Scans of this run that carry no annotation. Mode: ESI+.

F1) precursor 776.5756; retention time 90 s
133.0857	40
177.1121	32
371.2286	38
547.3321	163
556.4389	198
591.3580	38
621.3980	150
732.5490	999
776.5732	369

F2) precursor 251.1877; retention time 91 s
59.0523	53
141.0685	322
142.0770	365
149.0229	999
157.1023	206

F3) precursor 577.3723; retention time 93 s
283.2269	24
413.1953	41
459.2470	148
478.3178	22
478.3378	39
496.3386	516
518.3232	242
518.3599	63
518.3832	24
547.2684	283
561.2618	23
561.3046	67
561.3955	680
564.3079	99
577.3708	999

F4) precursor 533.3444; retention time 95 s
327.2012	431
468.3898	39
495.3898	97
512.4158	999
517.3702	867
533.3439	661

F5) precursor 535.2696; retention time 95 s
59.0630	259
327.2009	242
468.3902	59
495.3954	81
512.4160	734
517.3687	596
533.3450	999
535.2715	702

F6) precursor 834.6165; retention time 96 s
133.0857	51
177.1116	45
459.2799	227
512.4156	64
517.3706	59
533.3465	85
535.2744	72
627.4631	41
635.3873	68
644.4940	999
834.6155	602

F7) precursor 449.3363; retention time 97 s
59.0632	264
147.0190	53
205.0416	69
215.1388	44
223.0549	226
241.0667	76
257.0386	61
271.2075	91
273.1410	53
279.1100	95
282.1801	67
297.1232	41
314.9957	50
333.0631	130
335.1822	137
366.2416	103
366.2664	56
389.1300	224
390.2823	119
409.3387	88
427.3227	41
427.3636	41
444.3694	999
444.4025	49
445.1898	974
445.2955	758
445.3737	254
449.3382	230

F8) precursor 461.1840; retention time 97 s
59.0643	40
155.0116	49
223.0528	55
279.1144	44
282.2787	82
313.2767	760
313.3008	63
335.1805	54
377.0863	135
393.2473	45
405.1235	83
413.2826	49
433.1515	258
436.2841	311
444.3668	180
445.1906	220
445.2298	95
445.3011	106
445.3325	71
449.1907	46
449.2154	62
454.1806	428
454.2988	999
454.3550	64
454.3931	44
461.1801	191

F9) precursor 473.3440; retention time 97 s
59.0627	307
223.0555	14
313.2758	141
377.1006	30
393.2386	13
405.1378	14
413.2636	11
414.2812	14
433.1555	40
433.1744	17
436.2888	43
436.3193	15
444.3748	17
445.1892	36
445.3111	14
449.1949	18
449.2152	12
454.1742	36
454.2117	14
454.2940	194
456.2458	12
461.1826	53
461.2047	50
461.2393	27
461.2715	25
461.3575	27
471.7732	15
473.3451	999

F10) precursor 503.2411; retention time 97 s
59.0616	98
250.9849	51
313.2733	41
454.2953	58
457.1545	339
473.2644	286
473.3449	859
499.2006	999
499.3466	72
503.2396	146

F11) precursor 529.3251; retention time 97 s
59.0630	146
250.9839	58
313.2765	36
444.3710	33
454.2840	44
454.2986	43
457.1514	358
461.2107	37
473.2735	249
473.3475	839
499.2005	999
499.3357	49
499.3532	57
499.4039	43
503.2452	309
503.3061	61
503.3410	31
503.3697	68
503.4041	35
529.3265	203

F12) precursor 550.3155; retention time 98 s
119.0862	577
133.0651	130
135.0800	76
184.0715	85
235.1460	37
237.1661	165
250.9881	50
279.1179	42
297.1360	54
309.1353	117
413.1974	56
454.2994	65
457.1510	268
461.1864	49
473.1311	56
473.2640	201
473.3470	638
499.2003	999
499.3281	52
499.3552	100
503.2494	218
503.2821	54
503.3578	84
529.2206	50
529.2836	48
529.3232	277
533.2915	599
550.3214	525

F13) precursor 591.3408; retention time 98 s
59.0625	246
119.0870	120
133.0663	85
175.0637	78
184.0721	105
235.1504	110
237.1655	293
279.1257	71
297.1390	78
309.1349	120
399.2174	62
413.1884	75
457.1555	328
461.1901	64
473.2487	69
473.2676	182
473.3435	772
499.1976	985
499.3424	86
503.2439	218
503.3739	64
511.4676	59
529.3115	84
529.3452	316
533.2897	957
533.3453	87
550.3243	763
591.3465	999

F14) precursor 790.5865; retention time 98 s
133.0860	56
177.1130	47
415.2584	53
547.3356	160
591.3591	126
600.4720	267
746.5673	909
790.5925	999

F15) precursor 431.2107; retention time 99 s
59.0630	34
140.9861	66
161.0696	35
179.0929	42
225.0382	87
225.0662	55
233.1089	31
239.1503	48
322.3028	40
348.2800	125
367.1968	999
367.2620	59
373.2064	60
389.1846	177
389.2556	152
407.1845	110
407.2375	73
407.2764	93
407.3122	100
431.2052	540

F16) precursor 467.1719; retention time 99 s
133.0677	41
161.0779	73
171.1187	35
225.0451	82
225.0562	43
225.0779	44
239.1500	39
348.2797	33
367.1926	731
367.2405	37
367.2677	73
373.2037	43
389.1843	179
389.2074	40
407.1735	35
407.2009	65
407.2384	44
407.2552	46
407.2796	87
407.3136	46
423.1561	30
431.2119	999
431.2509	54
431.3187	166
431.3397	96
431.3752	34
467.1737	258

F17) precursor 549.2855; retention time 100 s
59.0626	96
184.0728	645
504.3488	86
510.3544	602
522.3532	999
549.2826	322

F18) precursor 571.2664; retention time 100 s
133.0847	34
177.1104	48
371.2282	332
510.3551	87
522.3571	162
539.4165	105
549.2849	63
556.4426	999
571.2612	158

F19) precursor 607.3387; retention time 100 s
371.2271	244
510.3560	70
522.3552	146
539.4197	104
549.2960	46
556.4387	999
571.2621	209

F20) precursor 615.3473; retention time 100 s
59.0625	102
371.2256	202
510.3541	61
522.3591	150
539.4229	77
549.2800	37
549.3053	31
556.4366	999
571.2607	282
607.3344	89
607.3808	51
615.3488	419

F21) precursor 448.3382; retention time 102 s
165.0279	30
229.0018	47
239.1485	120
407.3388	135
424.3629	211
429.2405	37
429.3166	999
435.1721	142

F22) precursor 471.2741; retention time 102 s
119.0859	214
135.0826	39
229.0042	43
239.1479	91
407.3351	104
415.2203	42
424.3646	190
429.3185	999
435.1700	106
435.2319	31
448.2997	65
471.2778	70

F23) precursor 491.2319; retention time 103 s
117.0093	39
165.0302	74
183.0421	156
229.0014	274
239.1509	69
351.2235	35
379.1014	52
379.1696	33
402.3695	42
407.3391	144
415.2077	32
424.3654	198
429.3187	999
435.1721	585
435.3025	36
448.3373	70
454.3728	31
471.2783	148
471.3734	41
471.3979	69
491.2355	120

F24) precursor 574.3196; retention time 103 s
119.0865	798
133.0646	87
149.0228	542
184.0742	198
205.0850	321
229.0032	97
249.1108	98
279.1584	641
289.1453	112
383.1809	89
418.2538	51
421.2060	183
421.2281	50
423.2197	272
424.3656	91
429.3253	501
435.1707	389
448.3652	53
478.3286	98
491.2264	142
491.3218	127
496.3391	985
503.2399	410
520.2587	60
520.3398	55
539.2693	56
557.2951	999
574.3215	431

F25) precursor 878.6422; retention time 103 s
133.0853	39
177.1125	35
459.2803	250
658.5122	999
878.6427	350

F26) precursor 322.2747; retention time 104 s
57.0692	56
84.0848	19
121.0954	81
131.0829	24
135.1187	12
151.0916	103
151.1186	52
154.0213	52
163.0806	54
171.0200	41
173.0146	55
177.1690	42
197.1328	44
209.0910	30
239.1721	32
283.1038	106
283.1572	35
283.2011	18
283.2173	71
283.2620	239
305.2379	55
322.2766	999

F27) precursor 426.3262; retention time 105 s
133.0853	60
195.1219	172
240.1545	61
241.1552	90
363.3107	276
380.3370	151
385.2941	999
401.2673	400
401.3517	63
409.2764	54
409.3406	61

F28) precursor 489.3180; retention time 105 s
165.0311	187
183.0423	234
229.0026	609
363.3051	41
379.1064	137
385.2951	214
401.2668	98
417.1594	33
426.3637	154
435.1702	999
477.2180	534
477.2966	51
489.3237	268

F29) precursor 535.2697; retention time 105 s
59.0629	178
146.9822	73
229.0032	35
327.2904	133
435.1699	153
473.2623	336
477.2184	94
489.3207	85
532.3374	999
535.2685	347

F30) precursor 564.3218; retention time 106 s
88.1136	94
119.0851	77
133.0647	34
184.0733	288
259.0134	123
327.2908	65
385.2889	52
413.1911	31
435.1655	149
473.2641	277
477.2133	67
489.3150	66
518.2640	32
521.2615	37
532.3352	999
535.2710	440
538.3501	296
547.2689	81

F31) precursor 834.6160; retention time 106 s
133.0848	40
177.1116	28
184.0720	71
259.0104	20
279.1212	10
327.2887	23
413.1931	18
435.1780	39
465.1794	13
473.2646	71
477.2193	27
489.3083	13
518.2717	12
532.3334	309
535.2670	99
535.2933	28
538.3516	100
547.2665	31
564.2626	10
564.3378	117
635.3854	92
817.5942	11
834.6130	999

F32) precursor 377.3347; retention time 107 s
59.0632	65
133.0880	36
151.0963	999
252.2640	35
271.1482	37
271.2243	34
282.2829	162
283.2674	83
300.2865	46
319.2863	295
336.1269	49
336.2407	40
336.3142	174
377.3306	61

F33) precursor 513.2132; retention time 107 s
433.2714	65
436.1766	44
457.1520	348
480.3276	42
492.3470	999
513.2144	173

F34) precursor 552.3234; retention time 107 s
88.1139	46
250.9851	49
433.2712	51
457.1530	772
492.3468	999
513.2155	217
513.3639	79
552.3217	73

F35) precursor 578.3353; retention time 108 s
88.1132	115
250.9909	37
433.2827	39
436.1729	50
457.1504	736
480.3454	32
492.3435	999
513.2137	191
513.3601	82
552.3292	97
578.3355	244

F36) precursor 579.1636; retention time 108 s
59.0638	63
88.1131	39
301.1413	945
363.1738	32
433.2759	37
435.1712	60
436.1740	55
449.1482	38
457.1534	713
492.2349	44
492.3445	999
513.2193	233
513.3660	99
513.4133	40
549.1585	44
552.3258	145
552.3517	31
579.1709	126

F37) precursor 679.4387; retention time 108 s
415.2541	270
614.4850	999
663.4656	751
679.4396	532

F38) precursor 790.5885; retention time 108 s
133.0856	38
177.1120	35
547.3329	170
591.3595	47
614.4838	54
663.4707	39
679.4468	75
746.5645	999
790.5908	482

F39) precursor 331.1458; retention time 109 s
149.0233	44
150.0242	52
151.0968	37
205.0958	89
220.1251	539
223.1474	76
235.1463	999
254.2487	358
255.2327	30
272.2602	255
313.1460	39
319.1982	56
319.2968	40
331.1488	131

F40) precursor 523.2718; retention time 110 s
59.0626	56
124.9988	92
184.0730	999
327.2896	82
433.2675	34
492.3456	216
510.3549	580
523.2679	120

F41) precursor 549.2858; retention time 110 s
59.0624	390
104.1087	38
119.0852	65
184.0729	622
327.2859	81
433.2670	33
435.1748	32
490.2402	151
492.3453	333
510.3541	999
523.2682	349
523.3539	119
532.2744	158

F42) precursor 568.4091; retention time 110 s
184.0728	136
492.3431	64
510.3543	999
549.3021	161
568.4081	120

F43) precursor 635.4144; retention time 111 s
371.2271	278
510.3451	35
510.3681	42
512.3637	52
553.4332	40
570.4566	920
619.4410	999
635.4119	753

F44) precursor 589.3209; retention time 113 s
59.0624	68
297.2428	35
489.2369	115
526.4362	143
531.2734	89
531.3897	137
548.3115	678
575.3145	93
575.4150	999

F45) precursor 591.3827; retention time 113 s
489.2350	73
526.4314	120
531.2718	69
531.3874	97
533.3496	32
548.3103	507
548.3727	32
575.3113	70
575.4111	999
589.3307	402
591.3869	861

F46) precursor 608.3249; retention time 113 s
104.1087	33
489.2311	58
492.2776	48
526.4269	57
531.2731	46
531.3872	48
548.3056	404
575.3194	32
575.4114	544
589.3275	226
591.3159	42
591.3883	999
608.3231	825

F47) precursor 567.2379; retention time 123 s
59.0627	77
133.0863	34
177.1138	37
223.0521	48
327.2019	404
397.0603	40
453.1230	120
509.1859	288
509.4065	123
526.4325	999
567.2383	221

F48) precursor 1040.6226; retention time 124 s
510.3540	999
589.3276	746
659.3718	55
1040.6182	188

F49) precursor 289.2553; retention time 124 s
95.0853	52
109.1011	37
121.0988	71
135.1148	191
149.1303	92
191.1794	999
289.2588	153

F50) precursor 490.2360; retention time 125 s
147.0202	139
165.0321	77
175.0139	37
241.0611	39
244.9958	37
321.0294	526
322.0348	60
377.0920	999
378.0934	146
425.2659	364
433.1555	988
434.1572	361
441.2422	95

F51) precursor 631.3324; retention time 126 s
101.0724	30
101.1080	52
143.1530	42
321.0305	137
377.0895	373
433.1554	214
489.2185	201
506.2489	35
569.2318	999

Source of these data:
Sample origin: Mus musculus
Genotype: wild type
Material: retinal tissue
Time: 1 year old
Study: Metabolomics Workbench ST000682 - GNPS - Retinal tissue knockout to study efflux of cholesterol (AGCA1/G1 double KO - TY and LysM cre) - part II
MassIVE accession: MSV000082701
